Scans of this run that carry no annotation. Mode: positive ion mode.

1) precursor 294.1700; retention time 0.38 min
over 50%: 114.8923
15 to 50%: 112.8946 96.9209
up to 15%: 136.9395 236.8817 294.1671 161.0933 138.9376 135.0803 212.8383 193.1566 219.1367 177.0536 116.8937 212.9690

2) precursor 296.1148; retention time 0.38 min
over 50%: 179.1421 114.8925 116.8897
15 to 50%: 138.9388 238.8776 236.8822 96.9211
up to 15%: 98.9180 123.0809 214.8350 236.9930 112.9014 149.0224 112.8930 238.0461 137.9457 156.8762 214.8664 180.0980 136.9390 154.8807 140.0689 109.0671 166.0045 161.1347 156.0386 133.1000 104.1040

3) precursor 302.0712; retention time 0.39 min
over 50%: 136.9392 138.9371 137.9423
15 to 50%: 219.9449 112.8944 220.9410 218.9425
up to 15%: 244.7933 202.9696 203.9717 120.9654 220.0704 186.8290 242.0075 244.9539 228.8130

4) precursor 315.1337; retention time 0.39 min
over 50%: 150.9750
15 to 50%: 114.8921 233.0765 116.8901
up to 15%: 136.9406 233.0515 274.9304 151.9504 112.8959 255.1046 232.8062 166.9491 232.9753 269.1273 135.0006 233.0173 118.8903 150.9543 201.1083 98.9208 138.9363 227.1156

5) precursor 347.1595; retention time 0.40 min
over 50%: 166.9494
15 to 50%: 136.9388
up to 15%: 114.8925 265.0232 264.9244 112.8942 265.0525 347.1613 218.9376 270.8306 272.8247 249.0259 167.9559 248.9517 151.9487 182.9610 100.9172 249.0479 150.9756 264.9411 208.0121 248.9944 248.7794 227.1183 207.9883 180.9660

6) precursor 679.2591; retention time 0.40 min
over 50%: 580.9009 318.9186 316.9191 498.8980 136.9393 218.9424
15 to 50%: 482.9237 300.9463 292.8750 236.9136 480.9259 302.9440 499.9052 483.9242 398.9227 578.9002 581.9073 400.9175 234.9149 220.9390 138.9372 332.8942 496.9040 268.9971 319.9219 515.0063 294.8712 317.9228 414.8994 416.8923 481.9283 112.8959 579.9091 514.8647 334.8896 515.8629

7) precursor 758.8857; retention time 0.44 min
over 50%: 758.8832 578.9029 316.9198 480.9259
15 to 50%: 300.9460 660.9061 496.8997 562.9285 218.9424 398.9232 594.8773 136.9395 234.9159
up to 15%: 464.9523 382.9499 414.8963 332.8937 284.9720 676.8762 562.7593 464.7830 292.8740 512.8694 308.8507 202.9683

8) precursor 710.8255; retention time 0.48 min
over 50%: 612.8522 514.8685 176.8742 650.7759 334.8922 514.7904 612.7769
15 to 50%: 136.9388 454.8306 234.9135 218.9405 316.9230 414.8961 425.1407 552.8088 300.9410 236.9138 356.8556 416.8654 453.1617 448.9773 318.9185 432.9742 546.7861 332.8892 515.0544 515.0858 433.0015 335.1051 319.1031 651.0759 160.8994 358.8983 612.9952 138.9386 546.9584

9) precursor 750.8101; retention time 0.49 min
over 50%: 750.8127 292.8715 652.8419
15 to 50%: 570.8270 457.0742 456.8829 472.8549 136.9399 425.1349 554.8674 652.8723 324.9001 300.9422 652.9265 489.0804
up to 15%: 707.0497 690.8085 365.1172 176.8742 332.8964 178.8706 489.1267 453.1690 391.1367 374.8258 293.0860 554.8148 555.0908 473.0383 473.1089 456.8072 434.7998 372.0992 555.1230 276.8995 359.1024

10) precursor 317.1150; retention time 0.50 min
over 50%: 136.9396 317.1141
15 to 50%: 218.9423 234.9159
up to 15%: 235.0502

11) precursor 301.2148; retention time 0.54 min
over 50%: 136.9397 301.2155
15 to 50%: 180.9773 218.9427
up to 15%: 202.9677 283.2047 145.0994 198.9869 265.1971 181.1001 129.0686 131.0893 147.0809 117.0701 91.0542 241.1800 199.1090 241.1893 173.1322 185.0932 171.1161 219.9473 223.1687 187.1466 115.0534 137.9427 169.1057 159.1157 179.1440 217.1297 255.2063 130.0802 245.0778 93.0693 160.9009 81.0703

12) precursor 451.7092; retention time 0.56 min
over 50%: 415.3036 416.3066
15 to 50%: 435.1698 331.1345 433.3170
up to 15%: 176.0253 370.1715 112.8961 239.1485

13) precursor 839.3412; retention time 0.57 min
over 50%: 453.1653
15 to 50%: 425.1338 839.3342

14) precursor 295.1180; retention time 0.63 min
over 50%: 133.0640
15 to 50%: 295.1169
up to 15%: 277.2151 105.0713 127.0362 151.0741 277.1049 107.0844 247.1000 184.0270 157.0881 162.0957

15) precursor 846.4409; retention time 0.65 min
over 50%: 415.2104
15 to 50%: 432.2366 846.4377
up to 15%: 119.0855 281.1373 135.0800

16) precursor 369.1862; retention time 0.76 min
over 50%: 313.1188 369.1817
up to 15%: 83.0492 257.0563 175.0144 227.0460 352.2750

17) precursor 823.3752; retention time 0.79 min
over 50%: 437.1913
15 to 50%: 823.3760
up to 15%: 409.1723

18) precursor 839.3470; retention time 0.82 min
over 50%: 453.1665
15 to 50%: 425.1468 839.3480
up to 15%: 437.1902 455.1722 454.1679

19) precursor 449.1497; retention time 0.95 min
over 50%: 393.0845 449.1479
15 to 50%: 337.0234
up to 15%: 260.9919 163.0142 133.0642 315.0989

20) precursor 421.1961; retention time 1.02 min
over 50%: 421.1981
up to 15%: 338.9670 361.1893 326.0461 256.9601 386.2550 361.1477 151.0294 287.1401 256.9985

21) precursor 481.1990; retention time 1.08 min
over 50%: 481.1964
up to 15%: 425.1089 421.2195 184.0723 195.0422 421.3132 463.2899 157.1000 369.0476 317.1118 257.0609 203.1088 421.1424 181.0258 421.1845 369.1791 313.1270 291.2298 133.0650 337.1860

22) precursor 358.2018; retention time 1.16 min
over 50%: 256.9644 341.0920 358.2016
15 to 50%: 309.2405 274.9728 341.2667 298.9533 149.0235 341.2303 257.9668 115.0398 253.1408 291.2302 281.2503 341.3035
up to 15%: 313.1429 309.2571 309.1992 309.2104 295.2705 91.0525 263.2329 205.0838 189.1591 173.1338 137.0984 225.1514 98.9725 179.1041 71.0547 298.9291 297.9929 215.0278 88.1131 193.1205 281.2130

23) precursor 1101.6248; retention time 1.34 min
over 50%: 1101.6277
15 to 50%: 582.2928
up to 15%: 558.2940 523.2173 542.3191 566.3182 1085.6505 499.2194 483.2457 507.2558

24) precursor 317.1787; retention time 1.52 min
over 50%: 317.1772
15 to 50%: 256.9635
up to 15%: 274.9721 98.9768 274.9911 173.0613 196.9530 292.9832 282.2490 167.0325 257.9644 211.2070 193.0508

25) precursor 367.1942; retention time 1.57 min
over 50%: 367.1938
up to 15%: 88.1137 88.0766 335.2608 89.1166 350.2981 89.0797 231.0682 219.0691 307.2267 179.0366 119.0191 349.3193 191.0359 349.3000 196.1237 293.2091 285.1777 195.1247 152.0143 349.1820

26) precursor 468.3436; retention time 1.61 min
over 50%: 283.1748
15 to 50%: 451.3627 133.0854 468.3447
up to 15%: 89.0598 177.1108 239.1483 195.1219 104.1077

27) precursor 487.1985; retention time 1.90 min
over 50%: 487.2012
15 to 50%: 219.0543
up to 15%: 353.1284 157.0632 405.1910

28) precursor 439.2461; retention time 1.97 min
over 50%: 319.1942
15 to 50%: 439.2487 337.2058
up to 15%: 379.2150 207.1008 135.0809 263.1270 133.0632 379.2553 421.2907 159.1166

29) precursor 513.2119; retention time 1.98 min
over 50%: 457.1521
15 to 50%: 513.2150
up to 15%: 184.0729 186.0777 495.3536 393.1811

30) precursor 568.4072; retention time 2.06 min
over 50%: 510.3542
15 to 50%: 184.0721
up to 15%: 568.4139 492.3411 104.1064 509.2627 531.3853

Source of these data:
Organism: Ovis aries
This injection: dose: none; material: plasma; treatment: untreated control
Project: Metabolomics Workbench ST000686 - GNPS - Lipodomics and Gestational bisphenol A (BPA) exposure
